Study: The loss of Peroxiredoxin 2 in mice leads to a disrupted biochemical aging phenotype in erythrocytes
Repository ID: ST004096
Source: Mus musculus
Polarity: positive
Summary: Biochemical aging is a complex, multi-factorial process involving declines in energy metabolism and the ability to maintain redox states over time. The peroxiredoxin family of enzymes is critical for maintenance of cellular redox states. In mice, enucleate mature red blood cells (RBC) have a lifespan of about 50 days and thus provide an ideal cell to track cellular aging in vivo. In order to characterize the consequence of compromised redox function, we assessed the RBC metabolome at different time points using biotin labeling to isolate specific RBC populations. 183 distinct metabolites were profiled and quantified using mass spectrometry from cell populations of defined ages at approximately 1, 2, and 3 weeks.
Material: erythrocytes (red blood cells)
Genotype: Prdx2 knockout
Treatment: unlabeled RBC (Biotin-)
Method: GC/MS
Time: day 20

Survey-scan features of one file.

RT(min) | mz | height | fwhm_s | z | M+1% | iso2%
11.92 | 387.2 | 6.7e5 | 2 | 1 | 39 | 20
11.92 | 298.1 | 6.5e5 | 1 | - | - | -
11.92 | 225.1 | 4.9e5 | 1 | - | - | -
11.92 | 72.3 | 4.6e5 | 2 | - | - | -
11.92 | 227.1 | 4.3e5 | 1 | 1 | 15 | 12
11.92 | 369.1 | 3.7e5 | 1 | 1 | 29 | 20
12.00 | 147.1 | 5.1e5 | 2 | - | - | -
12.01 | 73.0 | 1.7e6 | 1 | - | - | -
12.01 | 299.1 | 6.0e5 | 1 | 1 | 24 | 19
12.05 | 129.1 | 4.5e5 | 1 | 1 | 16 | -
12.06 | 75.0 | 8.9e5 | 1 | - | - | -
12.06 | 117.0 | 8.1e5 | 1 | 1 | 10 | 9
12.15 | 341.3 | 9.4e5 | 1 | 1 | 28 | 10
12.15 | 299.2 | 3.7e5 | 2 | - | - | -
12.15 | 73.1 | 2.4e6 | 1 | - | - | -
12.15 | 117.0 | 1.4e6 | 1 | 1 | 12 | 5
12.15 | 75.0 | 1.2e6 | 1 | 1 | 7 | 14
12.15 | 129.0 | 8.2e5 | 1 | 1 | 17 | -
12.15 | 132.1 | 5.6e5 | 1 | - | - | -
12.15 | 72.5 | 4.5e5 | 2 | - | - | -
12.15 | 145.1 | 4.3e5 | 1 | - | - | -
12.19 | 144.2 | 6.8e5 | 1 | - | - | -
12.19 | 116.1 | 6.1e5 | 1 | - | - | -
12.19 | 174.2 | 5.3e5 | 1 | - | - | -
12.19 | 156.2 | 4.3e5 | 1 | - | - | -
12.40 | 302.3 | 9.5e5 | 1 | 1 | 16 | -
12.40 | 55.1 | 3.9e5 | 1 | - | - | -
12.41 | 92.1 | 3.9e6 | 1 | 1 | 10 | 2
12.41 | 91.1 | 2.9e6 | 1 | - | - | -
12.41 | 57.1 | 4.7e5 | 1 | 1 | 6 | -
12.41 | 133.1 | 4.4e5 | 1 | - | - | -
12.50 | 73.0 | 1.4e6 | 2 | - | - | -
12.50 | 204.2 | 5.9e5 | 1 | - | - | -
12.50 | 299.1 | 4.2e5 | 1 | 1 | 30 | 16
12.57 | 73.0 | 2.9e6 | 2 | 1 | 9 | -
12.57 | 204.1 | 1.9e6 | 1 | - | - | -
12.57 | 299.1 | 1.3e6 | 1 | 1 | 23 | 11
12.57 | 387.2 | 1.2e6 | 2 | 1 | 35 | 20
12.57 | 217.1 | 7.7e5 | 1 | 1 | 21 | 11
12.57 | 147.1 | 6.9e5 | 2 | - | - | -
12.57 | 129.1 | 6.9e5 | 1 | - | - | -
12.57 | 205.2 | 5.5e5 | 1 | - | - | -
12.57 | 191.1 | 3.9e5 | 1 | - | - | -
12.59 | 75.0 | 6.7e5 | 3 | 1 | 8 | -
12.59 | 79.1 | 4.1e5 | 1 | - | - | -
12.62 | 258.2 | 7.0e5 | 1 | 1 | 22 | 10
13.06 | 92.1 | 4.1e6 | 1 | 1 | 12 | 2
13.06 | 91.1 | 3.0e6 | 2 | - | - | -
13.06 | 330.4 | 7.1e5 | 1 | 1 | 28 | -
13.06 | 57.1 | 6.5e5 | 1 | 1 | 6 | -
13.06 | 133.0 | 4.5e5 | 2 | - | - | -
13.07 | 90.5 | 5.8e5 | 2 | - | - | -
13.07 | 55.1 | 3.7e5 | 1 | - | - | -
13.36 | 73.1 | 1.1e6 | 2 | - | - | -
13.36 | 147.2 | 4.1e5 | 1 | - | - | -
13.46 | 207.1 | 7.4e5 | 44 | - | - | -
14.63 | 206.3 | 3.8e5 | 2 | - | - | -
14.70 | 464.5 | 3.9e5 | 1 | 1 | 49 | 12
14.71 | 333.4 | 2.4e6 | 1 | 1 | 32 | 7
14.71 | 374.4 | 2.1e6 | 1 | 1 | 32 | 4
14.71 | 359.4 | 1.8e6 | 2 | 1 | 26 | 6
14.71 | 373.4 | 1.3e6 | 2 | - | - | -
14.71 | 113.1 | 8.8e5 | 2 | - | - | -
14.71 | 332.4 | 8.0e5 | 1 | - | - | -
14.71 | 164.2 | 6.6e5 | 2 | - | - | -
14.71 | 153.2 | 6.4e5 | 2 | - | - | -
14.71 | 166.2 | 6.3e5 | 2 | - | - | -
14.71 | 221.3 | 6.2e5 | 2 | - | - | -
14.71 | 220.3 | 6.2e5 | 2 | - | - | -
14.71 | 358.4 | 5.8e5 | 2 | - | - | -
14.71 | 126.2 | 5.4e5 | 2 | - | - | -
14.71 | 167.2 | 5.2e5 | 2 | - | - | -
14.71 | 98.2 | 4.8e5 | 2 | - | - | -
14.71 | 449.4 | 4.3e5 | 2 | 1 | 29 | 14
14.71 | 343.3 | 3.7e5 | 2 | - | - | -
14.71 | 76.1 | 1.4e6 | 2 | - | - | -
14.71 | 151.2 | 1.3e6 | 2 | - | - | -
14.71 | 125.1 | 1.3e6 | 2 | - | - | -
14.71 | 165.2 | 1.1e6 | 2 | - | - | -
14.71 | 150.2 | 1.0e6 | 2 | - | - | -
14.71 | 261.3 | 8.7e5 | 2 | 1 | 18 | 15
14.71 | 124.2 | 7.9e5 | 2 | - | - | -
14.71 | 139.2 | 6.9e5 | 2 | - | - | -
14.71 | 260.3 | 6.6e5 | 2 | - | - | -
14.71 | 112.2 | 6.2e5 | 2 | - | - | -
14.71 | 99.1 | 6.1e5 | 2 | - | - | -
14.71 | 218.3 | 5.5e5 | 2 | - | - | -
14.71 | 152.1 | 5.4e5 | 2 | - | - | -
14.71 | 204.3 | 5.2e5 | 2 | - | - | -
14.71 | 138.2 | 4.9e5 | 2 | - | - | -
14.71 | 178.2 | 4.0e5 | 2 | - | - | -
14.72 | 136.2 | 7.6e5 | 2 | - | - | -
14.72 | 142.5 | 6.2e5 | 1 | - | - | -
14.72 | 78.1 | 4.0e5 | 2 | - | - | -
14.72 | 329.4 | 1.5e7 | 1 | 1 | 25 | 4
14.72 | 368.4 | 8.8e6 | 1 | 1 | 29 | 5
14.72 | 353.3 | 6.2e6 | 1 | 1 | 29 | 6
14.72 | 328.4 | 4.8e6 | 1 | - | - | -
14.72 | 71.1 | 4.5e6 | 1 | - | - | -
14.72 | 247.3 | 3.3e6 | 2 | 1 | 24 | 6
14.72 | 458.4 | 2.6e6 | 1 | 1 | 37 | 11
14.72 | 163.2 | 2.3e6 | 2 | - | - | -
14.72 | 123.1 | 2.2e6 | 2 | - | - | -
14.72 | 327.3 | 2.1e6 | 1 | - | - | -
14.72 | 146.2 | 2.1e6 | 2 | - | - | -
14.72 | 149.2 | 2.0e6 | 2 | - | - | -
14.72 | 203.2 | 1.9e6 | 1 | - | - | -
14.72 | 132.2 | 1.8e6 | 2 | - | - | -
14.72 | 144.2 | 1.7e6 | 1 | - | - | -
14.72 | 275.3 | 1.7e6 | 2 | 1 | 22 | 8
14.72 | 148.2 | 1.5e6 | 2 | - | - | -
14.72 | 122.2 | 1.5e6 | 2 | - | - | -
14.72 | 219.3 | 1.5e6 | 2 | - | - | -
14.72 | 94.2 | 1.5e6 | 2 | - | - | -
14.72 | 111.1 | 1.4e6 | 2 | - | - | -
14.72 | 189.2 | 1.4e6 | 1 | - | - | -
14.72 | 326.3 | 1.4e6 | 1 | - | - | -
14.72 | 215.2 | 1.3e6 | 1 | - | - | -
14.72 | 158.2 | 1.3e6 | 1 | - | - | -
14.72 | 92.2 | 1.3e6 | 1 | - | - | -
14.72 | 443.4 | 1.3e6 | 1 | 1 | 38 | 14
14.72 | 233.2 | 1.2e6 | 2 | 1 | 27 | 19
14.72 | 367.3 | 1.2e6 | 1 | - | - | -
14.72 | 56.2 | 1.1e6 | 2 | - | - | -
14.72 | 137.2 | 1.1e6 | 2 | - | - | -
14.72 | 127.2 | 1.1e6 | 2 | - | - | -
14.72 | 214.3 | 1.0e6 | 1 | - | - | -
14.72 | 301.3 | 1.0e6 | 1 | - | - | -
14.72 | 193.2 | 1.0e6 | 2 | - | - | -
14.72 | 205.2 | 9.8e5 | 2 | - | - | -
14.72 | 171.1 | 9.6e5 | 1 | - | - | -
14.72 | 191.2 | 9.5e5 | 2 | - | - | -
14.72 | 177.2 | 9.1e5 | 2 | - | - | -
14.72 | 206.3 | 8.5e5 | 2 | - | - | -
14.72 | 110.2 | 8.4e5 | 2 | - | - | -
14.72 | 254.7 | 7.8e5 | 2 | - | - | -
14.72 | 274.4 | 7.5e5 | 2 | - | - | -
14.72 | 227.3 | 7.3e5 | 1 | - | - | -
14.72 | 200.3 | 7.3e5 | 1 | - | - | -
14.72 | 352.2 | 7.0e5 | 3 | - | - | -
14.72 | 104.1 | 7.0e5 | 1 | - | - | -
14.72 | 229.3 | 7.0e5 | 1 | - | - | -
14.72 | 228.2 | 6.3e5 | 1 | - | - | -
14.72 | 325.4 | 6.0e5 | 1 | - | - | -
14.72 | 340.3 | 5.9e5 | 1 | - | - | -
14.72 | 341.1 | 5.7e5 | 4 | - | - | -
14.72 | 196.2 | 5.4e5 | 1 | - | - | -
14.72 | 186.2 | 5.0e5 | 2 | - | - | -
14.72 | 188.3 | 4.6e5 | 2 | - | - | -
14.72 | 457.5 | 4.5e5 | 1 | - | - | -
14.72 | 209.1 | 4.5e5 | 5 | - | - | -
14.72 | 184.3 | 4.5e5 | 1 | - | - | -
14.72 | 202.2 | 4.4e5 | 2 | - | - | -
14.72 | 366.5 | 4.4e5 | 1 | - | - | -
14.72 | 324.9 | 4.4e5 | 2 | - | - | -
14.72 | 90.1 | 4.1e5 | 2 | - | - | -
14.72 | 314.3 | 3.9e5 | 1 | - | - | -
14.72 | 311.1 | 3.9e5 | 2 | - | - | -
14.72 | 339.4 | 3.9e5 | 1 | - | - | -
14.72 | 299.3 | 3.7e5 | 1 | - | - | -
14.72 | 176.2 | 3.7e5 | 2 | - | - | -
14.72 | 129.1 | 2.5e7 | 1 | 1 | 16 | 24
14.72 | 73.0 | 1.7e7 | 1 | 1 | 12 | -
14.72 | 75.0 | 1.1e7 | 1 | - | - | -
14.72 | 95.1 | 7.9e6 | 1 | 1 | 15 | 25
14.72 | 121.1 | 7.9e6 | 1 | - | - | -
14.72 | 119.1 | 7.4e6 | 1 | - | - | -
14.72 | 57.1 | 7.1e6 | 1 | 1 | 6 | 6
14.72 | 128.5 | 6.7e6 | 1 | - | - | -
14.72 | 81.1 | 6.5e6 | 1 | 1 | 13 | -
14.72 | 55.1 | 5.8e6 | 1 | - | - | -
14.72 | 145.1 | 5.8e6 | 1 | - | - | -
14.72 | 107.1 | 5.5e6 | 1 | - | - | -
14.72 | 69.1 | 5.2e6 | 1 | - | - | -
14.72 | 133.1 | 5.0e6 | 1 | - | - | -
14.72 | 93.1 | 4.8e6 | 1 | - | - | -
14.72 | 105.1 | 4.7e6 | 1 | - | - | -
14.72 | 147.2 | 4.4e6 | 1 | - | - | -
14.72 | 120.2 | 4.3e6 | 1 | - | - | -
14.72 | 159.1 | 4.3e6 | 1 | - | - | -
14.72 | 109.1 | 4.3e6 | 1 | - | - | -
14.72 | 79.1 | 4.2e6 | 1 | - | - | -
14.72 | 91.1 | 3.8e6 | 1 | - | - | -
14.72 | 161.2 | 3.5e6 | 1 | - | - | -
14.72 | 143.1 | 3.4e6 | 1 | - | - | -
14.72 | 67.1 | 3.4e6 | 1 | - | - | -
14.72 | 135.1 | 3.3e6 | 1 | - | - | -
14.72 | 213.2 | 3.2e6 | 1 | - | - | -
14.72 | 83.1 | 3.1e6 | 1 | 1 | 11 | 23
14.72 | 160.2 | 2.9e6 | 1 | - | - | -
14.72 | 255.3 | 2.7e6 | 1 | 1 | 27 | 13
14.72 | 117.1 | 2.6e6 | 1 | - | - | -
14.72 | 118.1 | 1.8e6 | 1 | - | - | -
14.72 | 106.1 | 1.7e6 | 1 | - | - | -
14.72 | 134.2 | 1.7e6 | 2 | - | - | -
14.72 | 217.3 | 1.7e6 | 1 | - | - | -
14.72 | 173.2 | 1.7e6 | 1 | - | - | -
14.72 | 77.0 | 1.7e6 | 1 | - | - | -
14.72 | 199.2 | 1.6e6 | 1 | - | - | -
14.72 | 157.1 | 1.6e6 | 1 | - | - | -
